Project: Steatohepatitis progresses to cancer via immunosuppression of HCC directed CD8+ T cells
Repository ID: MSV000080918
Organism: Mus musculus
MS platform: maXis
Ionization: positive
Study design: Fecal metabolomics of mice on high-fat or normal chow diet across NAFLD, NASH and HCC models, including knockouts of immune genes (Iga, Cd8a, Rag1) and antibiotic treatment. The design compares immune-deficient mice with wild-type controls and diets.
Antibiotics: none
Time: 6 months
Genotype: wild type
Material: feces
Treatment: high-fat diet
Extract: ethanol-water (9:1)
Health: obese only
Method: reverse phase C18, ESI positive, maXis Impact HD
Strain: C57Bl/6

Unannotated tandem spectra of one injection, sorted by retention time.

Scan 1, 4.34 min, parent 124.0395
123.0378	4
123.0548	25
123.0776	2
123.9624	3
124.0402	100
124.0883	11

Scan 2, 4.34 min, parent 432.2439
120.0694	8
145.1003	5
158.0294	8
159.8763	5
182.1012	6
195.1007	10
201.1234	5
204.1043	6
228.1072	13
300.1271	8
314.1370	9
315.1828	6
318.1314	7
333.2029	18
335.1929	13
335.2254	8
351.2122	6
353.1611	8
414.2325	8
430.2316	6
430.3085	9
432.2450	100

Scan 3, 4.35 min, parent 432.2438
102.0565	4
109.0996	4
139.1103	5
175.1150	4
228.1068	10
235.1286	5
236.1219	7
240.1059	5
246.1170	4
258.1115	5
289.1873	12
299.6758	4
300.1204	6
305.1240	4
335.1985	9
351.2255	4
386.2305	4
414.2209	4
429.2271	4
430.1987	4
430.2292	6
432.2473	100

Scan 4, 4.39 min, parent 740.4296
86.0967	22
129.0999	17
147.1132	20
159.0927	37
171.1084	14
185.1271	20
212.1044	27
215.1415	15
237.0736	14
270.1817	32
275.1708	16
285.1163	30
293.2120	14
296.2286	15
355.2746	15
631.3065	20
632.2901	21
642.7492	16
663.0665	16
737.3337	15
738.4252	15
740.4379	100

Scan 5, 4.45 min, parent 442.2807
86.0983	6
133.1010	7
159.1216	5
171.1021	6
175.1468	6
209.1316	7
221.1563	7
264.1638	6
265.1818	8
271.1703	6
277.2142	7
298.2366	8
343.2272	6
369.2335	6
387.2567	9
405.2627	8
407.2156	6
416.0931	6
423.2611	6
428.2473	6
440.2479	15
442.2806	100

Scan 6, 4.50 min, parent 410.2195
86.0974	25
120.0819	16
125.0975	19
135.0779	20
141.0899	21
155.1067	18
190.1232	22
190.1433	100
221.1596	16
273.1844	16
275.1992	38
278.2214	22
295.2265	72
296.2246	25
318.2323	17
333.2057	19
373.2437	28
390.2014	23
391.2013	27
393.2749	41
408.2001	49
408.2415	21

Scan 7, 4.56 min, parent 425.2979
116.0700	19
121.0997	12
229.1567	17
248.1110	14
263.1795	12
264.1678	19
277.2178	24
295.2223	22
309.2135	18
311.2179	14
335.2264	15
361.2435	12
369.2395	19
387.2569	13
389.2710	12
390.2711	15
407.2805	13
408.3091	13
423.2012	16
423.2245	14
423.2798	12
425.2973	100

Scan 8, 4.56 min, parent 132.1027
86.0968	100
99.0243	17
113.9627	19
121.9931	8
132.1019	51

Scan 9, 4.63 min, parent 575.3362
116.0691	8
120.0823	11
121.0846	9
122.0259	6
144.0994	6
164.0380	18
211.1482	6
212.0966	7
251.0713	6
331.1946	9
356.2654	6
427.2703	8
458.2751	7
489.2356	6
495.1915	7
534.3039	6
555.2974	9
561.2595	6
572.2640	14
572.3256	12
573.3206	23
575.3348	100

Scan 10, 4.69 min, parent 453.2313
110.0705	20
130.0491	20
142.9421	21
154.1114	22
156.0782	29
159.1211	19
175.1190	24
181.1119	19
185.0722	20
199.1461	31
201.1432	28
243.0928	19
247.1603	30
265.1914	28
311.1296	22
317.2098	21
324.1536	19
337.2408	31
412.2903	22
451.2610	24
451.2917	24
453.2280	100

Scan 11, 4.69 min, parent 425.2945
121.1007	18
133.1038	24
173.1141	22
175.1122	17
177.1343	36
183.1162	26
199.1474	21
279.1353	24
293.2132	28
311.2185	23
313.2332	21
319.2329	17
335.2290	29
336.2423	17
353.2470	89
354.2425	17
371.2585	100
372.2617	39
389.2675	81
390.2668	22
407.2718	19
423.2613	24

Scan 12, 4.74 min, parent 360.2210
95.0834	22
97.0665	17
137.1306	14
139.1117	12
145.1049	18
155.1454	23
163.1094	17
191.1834	13
226.0834	14
247.1761	24
275.0622	13
282.0584	14
285.2534	14
317.1190	14
321.1626	18
325.7252	15
340.2299	25
343.1933	19
358.2123	17
358.2537	100
358.3652	33
360.2245	42

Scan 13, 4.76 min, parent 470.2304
86.0972	15
116.0694	18
143.0847	11
208.1350	12
214.0546	11
283.1134	12
307.1785	13
339.1717	21
340.1787	11
341.1904	27
355.2549	15
369.1881	13
373.2705	22
393.1784	17
429.2614	11
452.2292	12
455.2243	14
467.2846	18
468.1948	15
468.2509	45
468.2861	48
470.2297	100

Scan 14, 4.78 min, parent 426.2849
116.0683	15
121.1017	16
139.1115	23
143.0942	15
151.1288	15
193.1236	20
196.1343	48
211.1319	17
242.1870	16
247.1413	23
293.2091	28
305.2493	23
309.2191	17
311.2231	17
312.2306	21
353.2551	20
367.2066	18
373.2744	36
389.2642	15
424.1761	60
424.2660	40
426.2861	100

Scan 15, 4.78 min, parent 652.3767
86.0978	30
168.1136	12
173.1299	19
184.0047	11
217.1245	14
217.1452	12
263.1386	100
293.2093	13
303.2018	13
311.2151	14
360.1654	12
429.2392	12
477.2182	13
477.6700	13
521.3011	14
521.8083	14
558.5974	13
605.2543	11
639.6538	11
644.3806	12
650.4162	12
652.3837	30

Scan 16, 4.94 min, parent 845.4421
116.0709	14
185.1639	13
193.1236	15
235.1066	12
257.1295	15
328.1862	26
329.1779	12
353.2404	12
414.1708	12
419.2323	16
444.2581	13
447.2638	14
550.7858	14
562.2585	13
573.2744	15
574.3099	21
688.3798	34
786.9041	16
835.9333	15
843.3599	13
843.4646	19
845.4457	100

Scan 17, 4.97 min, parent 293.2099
95.0490	9
109.1015	14
110.0717	12
135.1172	17
151.1157	18
152.1153	11
159.1206	13
179.1539	14
185.7948	16
210.1207	10
239.1068	9
240.1376	10
241.1172	12
242.0771	10
248.1158	9
260.1450	13
275.1976	13
277.2101	15
282.1803	11
285.0757	11
287.2139	11
293.2094	100

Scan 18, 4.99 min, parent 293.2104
145.1002	11
151.1116	54
171.1024	10
177.1248	9
180.0869	8
182.0566	8
182.1279	8
186.0696	7
198.0946	7
203.0850	7
216.2587	7
221.1006	11
223.1224	7
228.1386	9
248.1731	7
251.1245	12
257.1801	8
268.7077	6
273.1263	6
275.1309	7
291.1618	8
293.2090	100

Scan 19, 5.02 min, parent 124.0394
123.0537	41
123.0913	3
124.0395	100
124.0852	20

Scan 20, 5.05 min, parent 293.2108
81.0708	21
131.0020	16
133.0997	11
151.1117	39
154.9938	18
161.1341	15
199.1436	11
200.0486	11
204.0987	12
211.0821	11
211.1350	14
213.0507	16
215.0968	11
224.1024	22
224.1241	12
233.1149	11
234.7607	12
235.1173	17
261.1244	12
262.1515	15
269.1874	11
293.2080	100

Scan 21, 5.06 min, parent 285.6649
133.1008	16
157.0177	10
193.0417	14
197.1073	11
200.1133	9
206.1155	36
211.0623	10
215.1187	61
224.1239	100
226.1194	10
227.1419	18
233.1280	58
242.1342	63
251.1423	77
252.1344	12
254.1476	23
260.1454	49
262.8748	10
263.1528	42
272.1563	76
274.1572	35
283.1588	21

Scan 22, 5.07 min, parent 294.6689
93.0694	44
120.0830	42
125.0990	50
131.9703	86
143.0863	44
151.1079	73
159.1128	50
177.1265	67
191.1438	43
197.1321	43
205.0945	69
223.1061	100
232.0927	39
232.1144	39
241.1208	58
244.1131	43
250.0686	40
253.1339	67
254.1438	61
266.1258	40
277.2107	54
282.1499	55

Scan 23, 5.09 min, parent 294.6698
126.0260	42
151.1152	73
154.9882	92
160.1277	42
169.0224	42
173.0899	36
178.0845	41
198.1757	36
199.1500	45
203.0456	33
207.1123	33
214.1024	57
223.1037	96
227.1870	37
233.2279	33
235.1123	33
243.1279	33
244.1176	37
261.1382	35
272.1177	34
277.2187	100
285.1551	36

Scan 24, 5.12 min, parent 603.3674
85.0299	4
122.0246	6
131.0827	4
149.0977	4
153.0910	4
164.0393	5
174.0936	4
263.1635	4
277.2156	4
302.1865	4
363.1358	5
390.2070	4
460.2797	6
567.3152	4
574.8042	4
584.3138	5
589.3158	4
599.3096	4
600.3306	9
601.2863	6
601.3568	10
603.3665	100

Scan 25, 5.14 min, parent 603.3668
120.0827	19
152.1135	12
162.1318	9
164.0375	14
187.1166	10
201.1246	10
238.1456	15
293.1280	9
293.2123	13
299.1056	15
299.1405	15
301.1515	21
328.1583	10
341.1970	10
395.1733	10
400.2088	11
429.1582	11
485.3319	13
600.3433	12
601.3537	46
601.3986	10
603.3701	100

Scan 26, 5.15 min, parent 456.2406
100.0213	6
146.0266	100
151.1095	9
155.1035	8
173.1300	12
193.1174	9
212.1195	6
233.1470	9
265.1287	7
275.2021	9
362.2327	32
363.2406	6
392.2395	7
395.2648	7
408.2380	11
410.2464	11
413.1719	6
438.2375	15
453.3217	10
454.2831	6
454.3357	9
456.2402	59

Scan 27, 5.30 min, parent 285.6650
110.9706	10
117.0692	14
155.0789	12
181.0527	10
191.1138	11
200.1513	14
205.1098	13
206.1047	18
215.1184	55
217.0429	10
223.1157	16
224.1246	88
225.1220	14
233.1286	100
242.1375	39
245.1404	13
254.1492	14
255.1421	11
260.1453	12
262.8131	15
263.1504	56
272.1571	68

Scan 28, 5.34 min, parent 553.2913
119.0871	6
122.0271	8
137.0897	7
161.1346	8
201.1631	8
247.1003	9
297.1994	9
331.1890	8
341.1407	6
367.2482	7
379.2644	7
413.2382	7
461.1763	10
479.1929	24
490.0276	7
533.3165	7
538.2973	7
550.2771	8
551.2263	10
551.2822	11
551.3296	31
553.2939	100

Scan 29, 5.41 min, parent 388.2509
85.0303	45
109.1001	11
119.0839	11
123.1160	17
131.0893	17
147.0644	11
161.0973	12
171.1207	12
175.1077	11
184.1174	11
201.1570	10
254.1448	12
257.1779	14
293.2206	12
312.2323	12
353.2435	13
371.2273	49
373.1934	11
373.2768	12
386.2472	12
386.2887	12
388.2480	100

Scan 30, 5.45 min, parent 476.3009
81.0729	16
99.0840	14
109.1013	13
151.1161	14
171.0868	11
207.1753	18
215.1482	11
221.1492	11
265.1242	12
277.2127	16
295.2231	20
298.1331	14
304.1665	20
309.2011	13
315.1647	11
394.2682	12
396.2659	20
441.2668	16
458.2982	13
460.2880	22
474.3483	14
476.2967	100

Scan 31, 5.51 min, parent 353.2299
97.0627	6
121.0213	8
124.0202	7
135.0784	6
149.0998	9
154.9887	8
211.1140	7
227.1974	8
274.1265	6
311.2668	7
323.6956	8
324.1558	8
324.1865	7
328.2637	10
331.1732	8
334.2210	6
335.2137	8
337.2341	10
338.0364	7
343.6537	6
351.2108	14
353.2289	100

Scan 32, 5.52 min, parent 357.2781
79.0543	10
81.0710	31
82.0756	16
95.0856	13
147.1190	16
149.1293	15
155.1065	17
161.1321	22
187.1389	16
223.1700	10
231.1678	13
245.1089	10
247.1594	17
263.1989	20
273.1927	17
313.6643	11
319.2274	11
321.2442	15
350.2167	11
353.2535	12
355.2539	17
357.2761	100

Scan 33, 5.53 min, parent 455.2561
145.0998	9
149.1345	9
169.1154	8
207.1397	9
209.1493	10
221.1557	15
237.1813	9
256.1555	9
263.2026	9
275.2025	9
288.1819	9
321.2381	10
335.1909	13
339.2671	14
344.2209	12
353.1970	9
357.2773	100
411.2424	10
433.1548	8
435.1674	9
438.2362	16
453.3094	14

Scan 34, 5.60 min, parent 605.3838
81.0700	5
85.0274	5
130.0504	4
141.0693	5
162.0189	7
187.1289	5
189.1283	4
199.0487	4
201.1493	5
280.1995	6
292.1333	5
305.2487	6
365.2699	12
388.1933	5
395.2330	5
425.6804	5
427.7719	5
585.3081	5
586.3725	4
603.2851	5
603.3409	6
605.3849	100

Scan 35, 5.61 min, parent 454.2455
116.0707	4
160.1358	8
161.1313	4
174.0963	5
201.1443	6
217.1547	5
293.2121	5
305.2402	6
310.2416	5
321.2430	8
323.2509	4
328.2474	11
339.2644	8
356.2748	10
357.2737	7
373.2796	5
374.2907	100
375.2511	4
375.2927	24
439.2234	5
452.2096	20
452.2753	7

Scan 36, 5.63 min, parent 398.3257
99.0415	4
126.0582	6
132.0158	4
135.1169	8
136.1222	5
246.0376	4
257.2111	84
258.2155	8
259.1180	4
261.9758	4
291.2344	4
300.1717	6
310.7808	6
333.2224	4
355.7387	4
361.2059	4
361.2556	4
373.1124	5
380.3029	4
381.3186	7
396.2339	16
398.3242	100

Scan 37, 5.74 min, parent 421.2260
113.0959	34
119.0895	27
121.1047	35
137.0982	31
139.1080	16
155.1163	16
171.1422	37
173.1162	23
181.1239	22
214.1260	22
239.1765	23
249.2278	25
277.2166	100
278.2220	16
305.2526	22
321.2437	22
323.2591	60
339.2072	16
342.2710	17
370.6985	16
419.2020	19
419.2367	16

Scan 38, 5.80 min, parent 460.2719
114.0404	11
139.1153	13
163.1154	13
236.1135	14
276.1717	19
279.2309	11
281.2423	11
321.2449	13
328.1655	38
345.2356	18
346.1994	14
381.2598	15
405.2565	12
424.2737	13
425.2507	12
429.2366	13
442.2671	100
443.2673	25
444.2566	12
457.3021	23
458.3387	15
460.2737	44

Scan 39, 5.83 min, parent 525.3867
109.1045	7
147.1131	6
251.1234	7
263.1988	11
279.2322	16
296.2326	8
305.2321	6
310.1623	7
345.2346	11
393.2766	9
404.2393	10
408.2852	9
487.3391	11
505.3110	7
507.3825	11
516.7061	7
522.3290	7
523.2498	7
523.2910	12
523.3259	11
523.3649	10
525.3917	100

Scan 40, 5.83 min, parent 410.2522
119.0894	17
129.1413	13
137.1314	15
149.1421	13
159.1015	14
175.1124	12
186.1397	16
210.1964	15
255.2095	14
265.1710	14
266.1801	13
271.2194	13
279.1948	13
281.2495	12
311.2116	16
311.6624	16
355.2624	19
363.2661	24
370.0444	12
391.1674	19
408.2081	17
410.2509	100

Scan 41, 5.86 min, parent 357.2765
81.0693	34
83.0931	20
85.1010	16
101.0966	18
107.0859	25
109.1005	20
111.0814	17
119.0866	22
135.1199	31
137.0989	17
201.1556	20
213.1544	18
229.0645	25
273.1676	30
312.1009	22
320.2307	19
326.8678	21
335.1857	31
340.2392	17
355.2244	22
355.2517	52
357.2759	100

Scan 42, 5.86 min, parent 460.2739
125.0996	9
146.0270	10
157.1053	8
164.0274	7
173.0910	8
203.1771	7
228.1075	32
244.1270	15
277.2050	11
279.2299	12
319.1906	11
321.2436	15
349.2364	8
351.2633	10
361.2320	8
363.2488	10
440.2504	10
442.2615	34
443.2701	14
458.2517	9
458.3467	9
460.2761	100

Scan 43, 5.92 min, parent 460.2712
81.0716	13
108.0477	11
146.0276	53
149.0956	12
164.0367	18
216.1074	11
223.1679	11
226.1414	10
291.1909	11
321.2437	15
328.1542	10
335.1851	12
363.2469	25
379.2357	17
410.9092	12
424.2832	13
440.2076	12
442.2597	14
443.2617	17
457.2835	10
458.2857	11
460.2740	100

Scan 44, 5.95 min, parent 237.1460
125.0909	12
129.0687	11
137.1351	11
139.1312	9
145.1066	10
154.0733	9
177.0045	8
177.0540	6
179.1469	11
199.0988	10
228.1064	11
233.0526	8
237.1435	100

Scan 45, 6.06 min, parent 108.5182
87.0043	100
96.0099	87
97.0084	77

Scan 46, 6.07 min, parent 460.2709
85.1030	17
121.1037	25
146.0283	44
147.0264	18
164.0341	22
211.0801	15
243.1052	17
255.2271	18
277.1572	18
279.2262	19
323.2592	19
351.3176	15
363.2184	18
369.2480	22
379.2430	31
381.2606	19
387.1223	18
414.3091	17
415.3086	16
457.3020	16
458.3429	100
460.2750	68

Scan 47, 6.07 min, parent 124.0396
116.9743	3
124.0399	100

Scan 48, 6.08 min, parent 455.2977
121.1003	5
143.0919	4
149.1326	5
169.1148	4
228.0704	4
237.1506	5
239.1628	3
251.2011	10
267.1979	3
269.1376	6
271.0824	5
313.1086	5
339.2484	5
340.2602	4
341.2680	5
352.2360	4
353.2572	4
398.2060	4
423.7758	7
440.2509	5
453.2617	7
455.2997	100

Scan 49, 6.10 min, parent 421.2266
82.9379	16
139.1227	15
146.1141	22
151.1063	29
159.1149	16
163.1112	24
179.1151	17
193.1248	25
277.2145	31
293.2379	15
295.2293	46
296.2269	27
323.2541	32
339.2264	15
341.2674	100
342.2784	27
403.2276	21
410.1822	15
410.8088	20
419.1882	26
419.2301	25
419.2864	35

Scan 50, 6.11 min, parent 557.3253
85.0297	4
130.0874	2
135.1145	2
144.1012	4
167.1082	2
261.1429	1
267.1899	1
274.1088	2
279.2327	1
295.2257	1
321.2419	2
335.2213	12
336.2258	3
396.3095	2
401.1490	1
536.4001	1
539.3180	1
554.2797	1
554.3629	3
555.3066	2
555.3638	3
557.3271	100

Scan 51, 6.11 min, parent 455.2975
130.0518	4
133.1009	4
147.1180	4
164.0341	4
173.1215	3
205.1007	3
217.1392	3
223.1702	3
253.2059	4
277.1985	5
291.1976	3
293.1767	3
295.2310	3
321.2422	3
375.4596	3
435.2606	3
440.2659	3
452.2554	3
453.1878	9
453.2166	5
453.2423	4
455.2987	100

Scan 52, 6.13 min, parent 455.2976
123.0791	2
155.0425	3
175.1455	2
195.1417	3
201.1543	3
271.1835	3
277.2130	3
291.1900	3
306.1128	2
308.2544	2
337.1978	3
361.1835	2
365.2501	2
366.2238	3
368.1956	3
406.2463	2
427.0959	2
443.8111	3
453.2129	3
453.2661	7
453.3463	3
455.3006	100

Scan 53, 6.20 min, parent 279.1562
95.0890	7
137.0408	3
155.0746	4
157.0238	4
158.0726	3
161.0947	3
169.0842	2
174.0949	4
179.1356	2
183.1147	4
195.9117	3
213.0434	2
238.0273	4
239.1166	6
259.2204	5
260.1575	3
263.2026	3
266.1623	4
277.1683	3
277.2164	14
279.1549	100

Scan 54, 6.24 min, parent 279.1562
81.0700	9
85.1044	8
121.1016	5
132.0914	6
147.1037	5
153.1088	5
159.1207	5
162.0803	5
163.1438	5
177.1267	11
181.0524	6
216.1245	8
234.1348	6
236.1343	6
237.0231	6
237.1418	10
253.1688	5
261.2274	10
267.1683	6
273.9566	6
277.2142	11
279.1573	100

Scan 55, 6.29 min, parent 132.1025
86.0974	89
87.1002	13
113.9623	12
132.1024	100

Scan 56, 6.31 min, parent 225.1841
91.0541	10
124.0837	8
134.9288	7
141.0916	7
141.9570	8
155.9761	8
156.9836	6
165.0736	6
177.0855	9
181.1497	9
184.9527	13
184.9888	7
185.0267	8
204.0118	6
204.1187	8
207.1488	4
225.1861	100

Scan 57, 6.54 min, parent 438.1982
81.0725	10
149.0986	17
179.1465	10
211.0636	10
266.1157	10
275.2188	9
276.0490	9
301.2114	11
303.2365	20
304.1313	11
316.2227	11
323.2726	11
347.1313	13
348.1961	10
368.1970	10
381.2292	11
416.1288	9
417.2936	9
424.2611	10
435.3267	22
436.3397	19
438.1970	100

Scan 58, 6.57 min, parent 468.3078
86.0945	5
99.0818	6
109.1030	5
124.9970	10
184.0737	100
185.0719	6
186.0765	6
202.1529	5
212.1444	5
237.1896	5
239.1829	6
247.0550	5
247.1675	7
254.1737	5
407.2357	5
430.3168	12
450.3251	6
452.5027	5
458.2752	5
465.7284	5
466.2865	6
468.3053	68

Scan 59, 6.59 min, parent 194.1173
111.0865	14
135.0491	12
149.1373	15
178.9796	8
194.1159	100

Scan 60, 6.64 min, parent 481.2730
81.0699	17
95.0830	10
104.1098	13
173.0447	11
189.0733	11
241.1897	12
273.1749	15
279.2293	39
280.2394	14
281.2516	14
287.1805	10
317.2076	15
378.2545	39
379.2524	36
380.2478	17
443.2809	15
443.3228	12
463.2501	16
464.2070	12
464.2600	21
465.2788	12
481.2734	100

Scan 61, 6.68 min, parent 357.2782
93.0700	12
95.0862	15
119.0840	10
121.1046	10
133.1061	15
134.1042	11
137.1306	10
147.1148	15
161.1288	21
193.1248	10
196.0988	11
209.1504	12
243.1691	10
245.0866	10
266.2605	10
277.2185	11
327.1639	14
338.1738	11
351.1481	11
355.2674	13
355.6805	10
357.2759	100

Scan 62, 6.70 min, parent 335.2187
95.0881	9
124.0423	9
131.0959	16
163.1433	15
171.0645	11
202.0411	10
203.0994	9
229.0824	15
231.1339	9
233.0724	10
263.0053	9
267.0873	10
275.1626	9
291.1745	9
296.7001	10
303.1378	11
304.9030	12
305.1370	19
311.1947	9
317.2238	9
331.8383	10
335.2203	100

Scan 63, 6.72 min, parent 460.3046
81.0719	24
97.1001	12
109.0628	11
121.1015	11
128.0792	13
164.0380	45
167.0733	11
190.0000	11
192.1855	14
195.0845	14
209.1512	14
223.1738	16
233.1861	14
279.2306	100
280.2332	20
294.2089	12
323.2694	11
376.1263	14
391.1476	15
407.2993	15
444.8118	12
457.2644	12
